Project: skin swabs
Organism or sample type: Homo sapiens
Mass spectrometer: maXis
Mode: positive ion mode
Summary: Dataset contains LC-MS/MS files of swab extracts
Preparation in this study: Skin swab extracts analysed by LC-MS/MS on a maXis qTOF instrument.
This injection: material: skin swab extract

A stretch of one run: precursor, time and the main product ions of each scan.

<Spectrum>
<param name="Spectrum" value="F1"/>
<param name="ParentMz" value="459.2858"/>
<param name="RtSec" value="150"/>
<mass>442.264 204.122 443.266 248.147 160.100 445.263 414.268 292.172 336.199 444.268 262.163 380.222 254.172 381.229 457.268 337.203 212.125 293.171 116.068 95.088 101.079 253.108</mass>
<RelativeIntensity>1000 211 198 181 174 159 114 111 110 78 65 62 57 52 50 48 38 35 34 34 32 31</RelativeIntensity>
</Spectrum>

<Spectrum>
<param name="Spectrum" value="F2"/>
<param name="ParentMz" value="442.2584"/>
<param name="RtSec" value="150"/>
<mass>442.264 248.153 292.173 204.120 336.198 398.230 249.149 133.082 130.089 185.163 424.162 311.925 308.216 378.201 219.120 204.157 380.229 110.071 275.192 426.243 118.088 160.076</mass>
<RelativeIntensity>1000 344 331 231 133 95 67 62 56 55 53 51 50 49 47 46 45 45 43 42 41 41</RelativeIntensity>
</Spectrum>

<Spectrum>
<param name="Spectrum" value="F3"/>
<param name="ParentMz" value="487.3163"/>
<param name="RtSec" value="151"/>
<mass>442.267 248.149 336.198 443.268 292.172 472.270 423.296 445.266 442.375 414.270 425.158 173.128 364.220 482.261 204.114 436.218 281.128 134.043 249.153 422.187 245.083 298.151</mass>
<RelativeIntensity>1000 298 230 184 121 120 100 94 75 69 66 64 62 61 58 55 55 54 54 54 53 53</RelativeIntensity>
</Spectrum>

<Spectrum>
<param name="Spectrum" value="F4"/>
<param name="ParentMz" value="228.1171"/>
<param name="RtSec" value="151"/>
<mass>228.120 186.954 201.036</mass>
<RelativeIntensity>1000 138 31</RelativeIntensity>
</Spectrum>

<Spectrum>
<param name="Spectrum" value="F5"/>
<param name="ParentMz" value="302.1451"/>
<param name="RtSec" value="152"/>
<mass>159.091 170.057 285.116 285.163 119.085 147.108 159.064 195.943 204.933 256.154 260.022 286.132 221.826 251.087 114.052 197.046 280.181 282.177</mass>
<RelativeIntensity>1000 471 459 426 328 225 219 210 198 198 198 195 167 137 106 85 55 55</RelativeIntensity>
</Spectrum>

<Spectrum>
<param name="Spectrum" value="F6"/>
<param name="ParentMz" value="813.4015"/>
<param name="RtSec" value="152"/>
<mass>193.122 710.394 809.894 788.596 810.237 283.119 808.074 200.100 352.215 133.064 279.101 766.328 247.128 484.206 197.066 263.174 610.072 186.138 518.315 544.232 583.930 264.118</mass>
<RelativeIntensity>1000 956 894 867 858 850 796 770 743 735 717 681 673 664 655 655 646 628 628 628 620 602</RelativeIntensity>
</Spectrum>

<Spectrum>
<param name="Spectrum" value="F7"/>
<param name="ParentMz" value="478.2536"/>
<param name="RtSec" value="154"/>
<mass>478.261 476.060 187.138 261.128 459.238 225.091 223.151 175.070 276.144 468.152 171.114 282.160 475.229 221.087 279.180 95.051 195.078 475.939 213.094 363.836 380.680 300.190</mass>
<RelativeIntensity>1000 47 41 41 41 40 38 37 34 32 32 31 31 30 30 29 29 29 28 28 28 28</RelativeIntensity>
</Spectrum>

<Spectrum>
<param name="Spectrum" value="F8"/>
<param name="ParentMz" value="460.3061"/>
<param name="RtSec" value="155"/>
<mass>460.310 415.255 133.085 416.257 442.264 221.137 89.060 177.112 103.039 309.195 228.124 417.255 353.230 424.219 131.068 133.118 237.128 134.069 457.713 102.054 173.091 184.090</mass>
<RelativeIntensity>1000 286 51 28 27 26 23 19 17 16 13 11 11 11 10 10 10 9 9 9 9 9</RelativeIntensity>
</Spectrum>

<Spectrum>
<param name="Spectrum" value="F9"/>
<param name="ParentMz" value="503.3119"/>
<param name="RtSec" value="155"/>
<mass>486.291 489.291 248.148 487.292 262.166 458.292 380.228 336.203 456.279 350.217 218.137 204.120 133.082 292.174 460.189 228.117 468.276 306.189 501.293 499.764 500.451 459.297</mass>
<RelativeIntensity>1000 261 223 158 152 112 98 97 91 80 76 72 71 71 69 68 64 53 52 50 47 47</RelativeIntensity>
</Spectrum>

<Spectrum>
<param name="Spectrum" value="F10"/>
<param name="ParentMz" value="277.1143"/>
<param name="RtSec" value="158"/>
<mass>120.080 277.116 231.114 191.068 235.094 166.086 233.168 231.056</mass>
<RelativeIntensity>1000 962 517 422 237 204 171 152</RelativeIntensity>
</Spectrum>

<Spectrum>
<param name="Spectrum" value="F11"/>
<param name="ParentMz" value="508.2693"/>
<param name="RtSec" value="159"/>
<mass>508.274 171.115 493.224 506.328 129.106 489.288 172.072 302.220 200.146 287.156 489.166 183.146 239.151 201.120 277.026 251.088 316.843 133.084 378.014 506.288 460.241 506.756</mass>
<RelativeIntensity>1000 126 93 91 80 80 76 75 72 71 70 69 69 67 65 63 62 61 60 60 59 59</RelativeIntensity>
</Spectrum>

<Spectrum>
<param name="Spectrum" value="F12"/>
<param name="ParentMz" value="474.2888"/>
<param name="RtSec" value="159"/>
<mass>459.274 474.284 456.297 271.111 247.136 429.245 134.093 337.670 103.036 133.082 130.087 268.120 171.077 317.164 194.126 349.138 443.129 460.273 457.277 183.073 246.134 409.241</mass>
<RelativeIntensity>1000 665 467 266 191 167 160 154 153 153 135 134 126 125 123 116 115 115 110 109 106 100</RelativeIntensity>
</Spectrum>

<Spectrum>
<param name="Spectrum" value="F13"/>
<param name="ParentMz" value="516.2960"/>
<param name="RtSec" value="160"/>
<mass>500.306 350.215 262.163 174.114 306.193 499.272 219.141 394.242 501.306 482.302 218.136 438.277 475.529 305.170 299.105 458.292 513.754 403.198 473.252 133.090 308.203 201.122</mass>
<RelativeIntensity>1000 370 361 294 274 251 193 188 186 167 156 156 105 103 96 95 95 91 89 88 85 84</RelativeIntensity>
</Spectrum>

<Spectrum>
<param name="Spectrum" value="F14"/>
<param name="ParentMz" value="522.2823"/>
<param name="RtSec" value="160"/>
<mass>522.288 201.129 409.672 444.255 502.311 129.099 185.130 288.068 131.083 159.076 306.196 460.263 103.059 339.039 175.102 277.168 375.219 452.230 511.283 350.200 247.146 390.167</mass>
<RelativeIntensity>1000 32 32 28 28 27 26 25 24 22 22 22 21 21 21 20 19 19 19 18 18 18</RelativeIntensity>
</Spectrum>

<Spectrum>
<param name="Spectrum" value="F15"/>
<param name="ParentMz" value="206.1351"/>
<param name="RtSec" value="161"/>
<mass>206.138 170.119 188.127 102.057 159.119 171.129 103.074 158.117 172.120 172.036 178.990 189.130 172.064 142.123 170.086</mass>
<RelativeIntensity>1000 107 82 58 40 34 32 32 32 27 25 25 23 22 7</RelativeIntensity>
</Spectrum>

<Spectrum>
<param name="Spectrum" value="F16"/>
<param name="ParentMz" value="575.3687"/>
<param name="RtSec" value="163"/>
<mass>530.318 336.203 292.171 248.145 531.317 204.122 160.097 575.372 560.321 211.150 293.182 502.320 533.310 205.120 243.124 424.259 189.087 159.088 151.094 558.276 375.208 272.158</mass>
<RelativeIntensity>1000 381 229 196 166 128 116 79 68 67 58 57 56 53 53 53 45 44 43 41 41 39</RelativeIntensity>
</Spectrum>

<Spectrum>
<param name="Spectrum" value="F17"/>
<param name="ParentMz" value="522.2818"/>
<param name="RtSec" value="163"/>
<mass>522.283 520.342 520.412 513.603 436.212 135.072 409.124 295.127 477.268 386.175 258.157 519.314 386.054 159.073 374.183 234.103 520.305 133.082 231.112 498.509 317.174 218.094</mass>
<RelativeIntensity>1000 410 301 238 236 229 217 209 195 184 178 178 176 172 172 170 168 164 164 158 154 150</RelativeIntensity>
</Spectrum>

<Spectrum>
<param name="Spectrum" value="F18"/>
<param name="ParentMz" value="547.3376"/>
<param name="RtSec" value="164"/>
<mass>530.320 292.175 248.146 336.197 531.316 129.102 243.137 110.070 160.094 517.507 308.206 502.316 545.239 120.081 500.285 529.146 299.168 521.552 503.314 544.323 350.172 539.188</mass>
<RelativeIntensity>1000 296 214 139 120 110 101 98 95 89 88 88 85 81 80 79 75 74 74 64 64 63</RelativeIntensity>
</Spectrum>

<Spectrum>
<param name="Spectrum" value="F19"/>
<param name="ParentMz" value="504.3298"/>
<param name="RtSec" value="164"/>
<mass>504.335 487.237 486.291 211.148 310.120 130.076 237.138 369.674 155.067 488.247 147.103 489.770 493.769 296.185 328.191 142.080 235.116 273.104 347.112 461.300 160.094 369.162</mass>
<RelativeIntensity>1000 364 297 274 264 254 246 244 241 238 236 233 231 226 223 218 218 210 210 210 208 205</RelativeIntensity>
</Spectrum>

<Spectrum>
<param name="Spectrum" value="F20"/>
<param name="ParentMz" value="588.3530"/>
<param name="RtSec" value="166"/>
<mass>588.354 574.340 544.330 248.146 306.189 438.269 262.166 204.123 543.302 424.249 263.167 395.250 545.339 565.404 556.963 278.117 525.794 525.753 350.216 174.111 547.310 321.185</mass>
<RelativeIntensity>1000 986 909 434 386 310 287 262 231 206 183 179 178 168 159 156 151 143 142 132 132 126</RelativeIntensity>
</Spectrum>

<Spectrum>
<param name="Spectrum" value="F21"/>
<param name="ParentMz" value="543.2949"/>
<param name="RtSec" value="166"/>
<mass>543.297 306.192 262.164 350.217 394.243 541.261 351.221 218.138 133.085 177.113 375.192 339.675 291.128 307.197 535.610 195.121 284.093 129.101 219.149 241.163 378.213 500.318</mass>
<RelativeIntensity>1000 686 624 489 439 316 263 229 211 190 180 175 169 169 169 167 164 160 157 157 152 151</RelativeIntensity>
</Spectrum>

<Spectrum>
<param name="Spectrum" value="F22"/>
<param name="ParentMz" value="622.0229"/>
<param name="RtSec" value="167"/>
<mass>622.030 574.344 575.351 380.228 576.355 546.350 540.007 336.202 619.407 208.968 267.939 309.952 249.153 290.007 314.940 415.971 468.276 620.054 424.258 351.952 620.346 177.114</mass>
<RelativeIntensity>1000 354 143 73 66 58 55 46 42 40 39 38 37 37 37 36 34 33 33 32 32 31</RelativeIntensity>
</Spectrum>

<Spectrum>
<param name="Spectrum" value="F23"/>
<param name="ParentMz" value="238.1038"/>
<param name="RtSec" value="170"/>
<mass>192.100 120.078 166.084 198.045 178.057 135.043 120.106 121.087 193.083 201.920 193.104 167.078 220.093 212.034 200.909 173.011</mass>
<RelativeIntensity>1000 615 207 70 69 68 64 63 61 59 54 50 46 43 39 37</RelativeIntensity>
</Spectrum>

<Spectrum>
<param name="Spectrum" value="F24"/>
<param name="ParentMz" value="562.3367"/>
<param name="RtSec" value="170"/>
<mass>562.337 517.298 543.298 544.299 555.513 518.293 136.074 559.284 131.070 110.069 530.002 493.315 488.301 207.129 560.318 87.045 559.915 432.270 438.219 512.763 310.930 445.176</mass>
<RelativeIntensity>1000 173 164 157 146 142 103 92 88 87 85 83 82 80 78 77 77 77 77 77 76 74</RelativeIntensity>
</Spectrum>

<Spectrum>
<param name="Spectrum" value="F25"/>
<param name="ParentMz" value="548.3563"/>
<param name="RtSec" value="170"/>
<mass>548.362 531.257 503.303 546.632 546.805 545.284 248.123 89.058 479.929 528.290 534.820 295.172 336.208 114.087 282.185 532.282 187.042 493.169 173.126 364.195 198.122 510.281</mass>
<RelativeIntensity>1000 581 524 414 373 316 306 293 293 293 260 257 254 247 247 239 221 219 216 213 211 211</RelativeIntensity>
</Spectrum>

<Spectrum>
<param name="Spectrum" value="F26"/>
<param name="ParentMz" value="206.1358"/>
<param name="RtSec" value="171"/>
<mass>206.136 188.133 95.052 160.034 170.113 98.090 113.057 189.138 103.074 162.989 115.061</mass>
<RelativeIntensity>1000 261 57 53 52 50 42 36 30 24 13</RelativeIntensity>
</Spectrum>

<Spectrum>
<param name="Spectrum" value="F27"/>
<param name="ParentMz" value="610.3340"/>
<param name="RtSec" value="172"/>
<mass>610.339 349.180 607.068 578.402 389.141 149.061 355.110 228.115 478.240 130.105 305.156 519.943 214.161 167.079 445.229 289.170 484.066 217.104 105.069 503.197 132.086 261.163</mass>
<RelativeIntensity>1000 51 41 40 37 35 35 34 31 29 28 28 27 27 27 26 26 26 25 25 25 25</RelativeIntensity>
</Spectrum>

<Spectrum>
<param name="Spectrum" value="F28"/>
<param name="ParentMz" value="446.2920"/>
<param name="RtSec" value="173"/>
<mass>446.295 429.268 430.274 103.074 133.086 444.311 177.111 115.082 360.706 398.225 297.186 267.096 119.092 198.129 127.084 221.140 155.081 228.120 286.120 185.040 406.719 431.267</mass>
<RelativeIntensity>1000 987 251 245 232 212 157 111 105 97 93 92 90 90 89 88 87 87 83 82 79 76</RelativeIntensity>
</Spectrum>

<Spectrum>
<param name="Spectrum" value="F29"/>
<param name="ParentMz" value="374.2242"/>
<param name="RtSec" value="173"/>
<mass>374.227 188.067 143.118 243.130 245.186 205.093 280.022 357.212 197.130 322.047 132.102 321.118 224.129 372.210 191.111 106.051 188.120 198.108 251.157 171.111 212.038 285.161</mass>
<RelativeIntensity>1000 307 221 199 197 181 175 170 164 160 147 142 125 123 119 109 106 102 98 97 95 94</RelativeIntensity>
</Spectrum>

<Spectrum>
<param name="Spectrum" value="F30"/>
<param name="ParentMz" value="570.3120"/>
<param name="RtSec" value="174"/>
<mass>466.439 201.126 553.232 365.111 120.082 483.272 224.165 269.181 172.073 205.092 371.257 170.132 224.066 264.107 536.272 223.079 226.120 541.268 182.100 313.196 134.991 199.183</mass>
<RelativeIntensity>1000 933 852 792 778 763 756 703 696 674 667 652 652 645 637 629 615 615 570 570 541 541</RelativeIntensity>
</Spectrum>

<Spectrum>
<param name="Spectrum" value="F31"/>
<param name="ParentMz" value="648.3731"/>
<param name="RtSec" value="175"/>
<mass>648.381 631.355 633.389 632.372 394.243 438.263 133.084 262.159 155.065 306.187 111.042 305.166 634.387 350.217 526.319 263.131 129.052 576.847 177.110 307.195 646.301 174.107</mass>
<RelativeIntensity>1000 363 251 216 128 115 108 95 84 74 63 60 54 51 47 45 41 40 40 39 38 34</RelativeIntensity>
</Spectrum>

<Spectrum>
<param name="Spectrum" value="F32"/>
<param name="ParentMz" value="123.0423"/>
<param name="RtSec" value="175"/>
<mass>123.044 79.054 105.044 102.033</mass>
<RelativeIntensity>1000 114 53 37</RelativeIntensity>
</Spectrum>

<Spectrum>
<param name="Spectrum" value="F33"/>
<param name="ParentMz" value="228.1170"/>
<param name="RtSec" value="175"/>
<mass>128.952 195.920 209.110 121.110 91.056 212.128 195.073 226.159</mass>
<RelativeIntensity>1000 1000 982 928 634 571 562 232</RelativeIntensity>
</Spectrum>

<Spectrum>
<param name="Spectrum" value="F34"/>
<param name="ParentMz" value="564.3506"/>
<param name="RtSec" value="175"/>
<mass>564.353 547.327 133.083 561.309 188.112 162.095 473.749 243.128 87.041 561.889 261.118 306.074 236.135 170.111 120.080 359.161 553.022 139.049 440.270 216.089 177.108 344.161</mass>
<RelativeIntensity>1000 769 633 467 432 386 382 371 336 328 324 324 309 305 297 297 297 293 290 286 282 278</RelativeIntensity>
</Spectrum>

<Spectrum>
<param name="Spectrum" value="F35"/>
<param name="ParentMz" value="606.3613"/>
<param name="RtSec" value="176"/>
<mass>591.357 133.085 592.362 177.111 89.059 606.360 175.098 327.196 309.193 604.361 131.072 221.129 353.221 494.671 532.273 594.305 591.296 485.302 587.340 179.129 317.207 339.157</mass>
<RelativeIntensity>1000 463 334 308 283 98 96 92 66 65 65 61 58 58 55 54 49 48 47 45 45 42</RelativeIntensity>
</Spectrum>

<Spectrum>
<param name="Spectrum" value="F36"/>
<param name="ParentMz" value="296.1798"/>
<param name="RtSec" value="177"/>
<mass>89.059 257.247 177.112 251.186 146.095 254.061 87.041 251.207 221.136 278.116 265.159 131.072 266.162 177.089 165.077 195.124 134.015 188.132 256.027 186.107</mass>
<RelativeIntensity>1000 254 250 228 173 169 164 164 151 130 124 122 113 101 94 94 52 50 50 43</RelativeIntensity>
</Spectrum>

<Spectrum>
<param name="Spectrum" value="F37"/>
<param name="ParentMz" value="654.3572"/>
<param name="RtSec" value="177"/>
<mass>654.363 245.086 643.770 652.185 635.394 148.060 340.185 472.719 129.102 359.716 217.115 156.096 426.716 640.392 215.115 351.140 213.122 594.377 520.042 438.308 207.108 511.804</mass>
<RelativeIntensity>1000 171 168 161 149 147 147 144 143 133 129 124 124 124 122 118 114 114 113 110 109 106</RelativeIntensity>
</Spectrum>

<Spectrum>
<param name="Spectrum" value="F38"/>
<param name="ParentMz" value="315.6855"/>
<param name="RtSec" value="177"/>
<mass>133.085 177.113 307.173 285.169 232.137 191.036 173.040 210.111 251.085 202.103 195.119 314.173 166.090 222.158 259.083 240.104 191.909 240.196 294.332 251.260 293.827 235.130</mass>
<RelativeIntensity>1000 656 634 405 401 380 358 351 326 298 294 251 233 233 222 215 183 147 133 125 118 108</RelativeIntensity>
</Spectrum>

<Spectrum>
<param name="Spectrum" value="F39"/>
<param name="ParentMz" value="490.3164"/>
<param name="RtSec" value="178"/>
<mass>490.324 473.296 103.074 133.084 488.340 89.058 147.099 456.765 245.082 475.674 474.287 245.115 120.079 447.452 475.285 185.129 441.278 200.138 191.131 251.120 177.107 175.106</mass>
<RelativeIntensity>1000 524 203 180 127 87 83 80 77 75 73 70 69 60 59 55 54 53 53 50 48 47</RelativeIntensity>
</Spectrum>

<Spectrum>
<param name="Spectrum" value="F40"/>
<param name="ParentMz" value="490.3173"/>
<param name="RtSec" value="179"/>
<mass>490.321 473.291 488.339 103.073 484.898 237.134 181.048 265.173 483.336 434.739 195.124 221.161 219.008 443.292 231.982 327.238 419.158 320.154 296.038 311.982 271.165 449.181</mass>
<RelativeIntensity>1000 311 290 188 174 126 120 116 112 109 99 97 96 95 91 90 87 80 78 78 72 72</RelativeIntensity>
</Spectrum>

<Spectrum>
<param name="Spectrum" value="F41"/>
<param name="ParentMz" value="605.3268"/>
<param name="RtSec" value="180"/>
<mass>602.894 229.117 603.824 603.290 321.925 291.198 399.691 157.012 260.172 276.143 214.189 135.080 89.063 324.153 359.665 193.100 192.047 550.055 102.054 211.061 433.256 157.105</mass>
<RelativeIntensity>1000 739 660 636 576 566 542 527 483 483 478 468 463 463 458 443 438 438 419 409 399 364</RelativeIntensity>
</Spectrum>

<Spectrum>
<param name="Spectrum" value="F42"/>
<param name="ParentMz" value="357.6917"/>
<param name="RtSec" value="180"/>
<mass>349.179 349.698 338.704 166.058 261.142 89.058 350.216 241.136 233.081 137.119 262.158 347.198 349.672 103.036 253.140 338.680 341.221 199.091 115.071 156.106 306.189 252.118</mass>
<RelativeIntensity>1000 715 634 604 573 539 526 479 470 448 448 444 384 379 366 366 358 354 345 341 328 323</RelativeIntensity>
</Spectrum>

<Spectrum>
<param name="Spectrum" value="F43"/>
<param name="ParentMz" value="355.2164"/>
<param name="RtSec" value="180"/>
<mass>204.122 336.197 89.062 219.129 338.190 129.056 142.085 186.113 133.104 157.085 133.084 306.201 292.173 338.730 207.061 352.226 241.134 134.090 120.083 159.094 339.230 250.163</mass>
<RelativeIntensity>1000 764 759 604 545 509 509 491 464 441 414 400 391 391 382 354 350 336 323 300 286 268</RelativeIntensity>
</Spectrum>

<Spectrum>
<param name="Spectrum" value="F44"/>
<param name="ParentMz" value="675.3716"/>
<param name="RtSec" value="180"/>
<mass>673.349 350.215 306.189 438.269 672.095 298.073 394.249 130.089 211.140 654.767 673.840 437.277 221.140 644.366 262.165 398.729 669.511 131.087 216.131 614.363 291.145 396.242</mass>
<RelativeIntensity>1000 829 703 565 425 381 375 348 348 348 325 311 298 294 284 284 284 281 281 281 274 274</RelativeIntensity>
</Spectrum>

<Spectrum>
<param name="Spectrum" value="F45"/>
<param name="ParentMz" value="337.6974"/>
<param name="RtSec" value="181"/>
<mass>133.084 89.060 210.115 329.193 188.099 129.054 262.148 318.193 255.135 306.192 222.138 277.094 173.073 144.069 230.144 319.150 190.040 160.986 137.061 218.102 191.118 318.707</mass>
<RelativeIntensity>1000 517 351 255 212 179 135 130 124 123 121 110 109 105 103 103 100 99 97 96 94 94</RelativeIntensity>
</Spectrum>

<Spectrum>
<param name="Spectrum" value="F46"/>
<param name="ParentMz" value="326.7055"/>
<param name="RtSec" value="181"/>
<mass>133.084 89.059 177.109 199.124 318.198 267.265 99.113 306.244 221.134 309.184 115.073 114.089 325.172 296.170 134.092 239.157 243.153 155.098 232.129 310.176 171.100 311.230</mass>
<RelativeIntensity>1000 490 352 283 213 187 151 137 135 131 130 124 119 114 113 113 107 106 105 102 98 95</RelativeIntensity>
</Spectrum>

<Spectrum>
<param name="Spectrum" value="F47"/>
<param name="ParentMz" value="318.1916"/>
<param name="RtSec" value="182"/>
<mass>133.085 89.059 282.118 265.167 124.079 90.058 243.152 316.148 177.113 199.127 257.118 210.146 212.135 254.857 170.114 188.135 199.974 275.206 133.011 221.140 309.198 261.007</mass>
<RelativeIntensity>1000 997 402 368 339 331 299 281 261 259 253 239 236 178 170 158 152 152 141 141 141 118</RelativeIntensity>
</Spectrum>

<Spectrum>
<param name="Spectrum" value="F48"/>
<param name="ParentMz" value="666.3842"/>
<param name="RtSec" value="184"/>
<mass>666.388 622.025 103.039 133.085 650.373 649.363 364.045 284.184 374.224 177.109 198.130 218.135 650.750 209.093 224.103 402.055 136.082 296.160 441.277 139.076 430.020 498.963</mass>
<RelativeIntensity>1000 377 291 169 159 125 101 93 93 91 88 87 84 83 83 83 81 81 80 78 78 75</RelativeIntensity>
</Spectrum>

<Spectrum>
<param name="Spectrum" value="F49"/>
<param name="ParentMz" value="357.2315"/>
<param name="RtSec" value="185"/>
<mass>89.057 340.205 133.085 340.711 177.111 351.200 227.176 348.719 221.142 195.076 341.045 243.165 188.102 283.165 296.184 240.106 341.718 281.962 336.076 178.111 332.047 156.096</mass>
<RelativeIntensity>1000 951 779 383 373 333 303 267 242 219 178 164 157 155 155 150 150 146 141 136 136 134</RelativeIntensity>
</Spectrum>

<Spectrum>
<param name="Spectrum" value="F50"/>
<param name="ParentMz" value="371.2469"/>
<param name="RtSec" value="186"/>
<mass>133.085 177.110 225.121 336.191 333.117 297.715 221.135 263.133 235.143 279.154 203.129 228.008 354.161 157.102 333.079 334.159 107.083</mass>
<RelativeIntensity>1000 466 406 402 388 363 306 302 274 274 260 210 199 196 174 149 60</RelativeIntensity>
</Spectrum>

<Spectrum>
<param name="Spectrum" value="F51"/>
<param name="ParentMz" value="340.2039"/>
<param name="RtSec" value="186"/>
<mass>133.086 89.059 177.109 102.067 327.196 221.137 249.109 239.156 265.163 188.127 321.131 137.057 338.187 295.239 258.211 317.191 203.131 283.158 214.871 287.150 90.062 319.189</mass>
<RelativeIntensity>1000 911 473 396 272 224 168 162 152 135 135 127 116 112 110 108 98 93 87 77 68 58</RelativeIntensity>
</Spectrum>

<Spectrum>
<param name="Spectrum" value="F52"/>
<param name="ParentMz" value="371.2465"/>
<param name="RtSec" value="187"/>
<mass>133.085 369.177 243.151 199.120 166.088 178.114 103.033 131.924 126.054 189.123 335.142 276.960 369.682 177.109 208.114 362.220 335.074 147.071 239.145</mass>
<RelativeIntensity>1000 970 636 446 424 394 385 381 346 346 316 299 286 273 264 251 212 69 52</RelativeIntensity>
</Spectrum>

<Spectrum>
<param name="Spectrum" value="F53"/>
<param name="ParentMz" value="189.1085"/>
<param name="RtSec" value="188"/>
<mass>171.102 125.099 144.049 144.975 172.038 98.105</mass>
<RelativeIntensity>1000 195 166 121 112 109</RelativeIntensity>
</Spectrum>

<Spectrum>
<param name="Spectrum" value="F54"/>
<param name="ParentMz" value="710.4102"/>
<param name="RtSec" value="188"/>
<mass>710.405 551.976 163.095 707.579 271.100 399.246 214.190 655.376 186.123 653.315 674.201 225.099 389.061 356.155 708.436 223.133 684.229 395.134 548.742 313.178 473.956 571.751</mass>
<RelativeIntensity>1000 309 296 276 263 255 250 247 245 240 240 234 234 224 222 217 217 214 211 206 196 193</RelativeIntensity>
</Spectrum>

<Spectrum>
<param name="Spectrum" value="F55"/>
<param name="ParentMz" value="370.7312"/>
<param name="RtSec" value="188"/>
<mass>89.059 133.086 177.113 221.135 362.222 199.124 211.169 175.107 178.114 193.108 283.181 198.122 161.138 353.204 340.214 134.094 265.176 275.151 208.005 354.231 239.113 369.184</mass>
<RelativeIntensity>1000 661 614 302 270 122 112 100 99 95 92 85 83 83 80 79 68 68 66 66 62 59</RelativeIntensity>
</Spectrum>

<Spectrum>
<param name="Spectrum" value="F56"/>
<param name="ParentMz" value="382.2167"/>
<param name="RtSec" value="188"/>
<mass>133.084 373.214 177.111 89.060 373.715 144.076 232.129 210.115 221.139 188.097 362.736 254.132 155.097 243.123 353.217 188.073 218.092 115.076 107.067 290.101 180.117 365.175</mass>
<RelativeIntensity>1000 996 675 509 500 493 226 223 204 193 152 129 118 112 112 103 100 89 78 78 76 73</RelativeIntensity>
</Spectrum>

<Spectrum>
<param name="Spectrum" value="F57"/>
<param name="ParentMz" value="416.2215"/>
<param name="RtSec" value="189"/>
<mass>228.118 414.263 321.108 229.128 107.048 277.100 89.052 317.190 398.257 392.685 384.216 397.729 397.146 414.227 228.173 409.728 255.110 354.212 330.104 380.233 392.176 176.123</mass>
<RelativeIntensity>1000 156 146 133 120 120 119 116 116 108 107 100 99 99 97 94 91 90 89 86 86 81</RelativeIntensity>
</Spectrum>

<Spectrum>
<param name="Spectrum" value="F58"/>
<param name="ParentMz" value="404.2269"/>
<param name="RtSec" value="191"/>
<mass>133.083 177.112 395.222 89.061 396.230 131.070 395.721 305.154 87.041 385.242 165.090 402.206 232.127 242.905 309.196 397.163 221.136 262.127 131.086 125.059 210.123 277.014</mass>
<RelativeIntensity>1000 413 393 300 222 204 196 172 165 163 157 153 142 135 135 134 124 124 121 120 117 116</RelativeIntensity>
</Spectrum>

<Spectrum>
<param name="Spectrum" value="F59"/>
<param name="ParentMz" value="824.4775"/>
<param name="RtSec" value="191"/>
<mass>824.488 616.273 228.116 709.481 822.416 185.087 120.076 417.731 733.139 380.230 131.072 743.660 819.384 809.030 815.438 730.861 275.960 255.155 424.147 820.055 103.055 132.101</mass>
<RelativeIntensity>1000 344 341 327 321 302 299 299 296 287 284 279 276 239 239 237 234 228 225 225 223 223</RelativeIntensity>
</Spectrum>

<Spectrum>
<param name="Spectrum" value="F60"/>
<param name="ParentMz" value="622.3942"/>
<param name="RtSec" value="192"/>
<mass>622.400 605.376 133.085 103.074 477.984 274.932 177.110 147.093 331.949 606.381 539.999 487.260 288.929 287.944 457.977 374.998 620.093 397.234 385.014 400.165 545.201 186.963</mass>
<RelativeIntensity>1000 172 134 130 54 50 47 46 45 44 37 36 35 34 34 32 32 31 30 30 30 30</RelativeIntensity>
</Spectrum>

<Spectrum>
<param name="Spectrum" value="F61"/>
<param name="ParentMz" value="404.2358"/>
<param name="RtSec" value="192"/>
<mass>177.112 395.228 133.088 265.172 210.117 232.124 320.177 240.108 134.087 393.255 221.135 90.059 395.725 112.071 155.100 267.168 142.950 301.105 402.221 375.204 104.052 222.153</mass>
<RelativeIntensity>1000 979 670 536 355 353 292 289 284 279 264 236 236 234 234 231 211 203 203 201 195 195</RelativeIntensity>
</Spectrum>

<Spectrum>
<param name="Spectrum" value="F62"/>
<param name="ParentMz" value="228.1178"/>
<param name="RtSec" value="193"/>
<mass>228.119 182.111 185.957 135.124 167.106 180.074 145.930 149.064 159.970 183.105 170.912 128.964 163.936</mass>
<RelativeIntensity>1000 121 121 109 103 91 78 75 73 71 68 67 54</RelativeIntensity>
</Spectrum>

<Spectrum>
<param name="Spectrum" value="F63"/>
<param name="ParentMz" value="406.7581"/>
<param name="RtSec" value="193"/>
<mass>405.243 89.060 177.110 133.080 199.123 309.188 219.127 396.227 175.096 232.127 191.053 287.174 147.068 400.282 90.063 327.215 193.055 155.069 205.052 222.137 336.851 363.252</mass>
<RelativeIntensity>1000 790 365 237 214 193 185 180 168 165 161 161 152 152 128 125 122 114 111 106 95 93</RelativeIntensity>
</Spectrum>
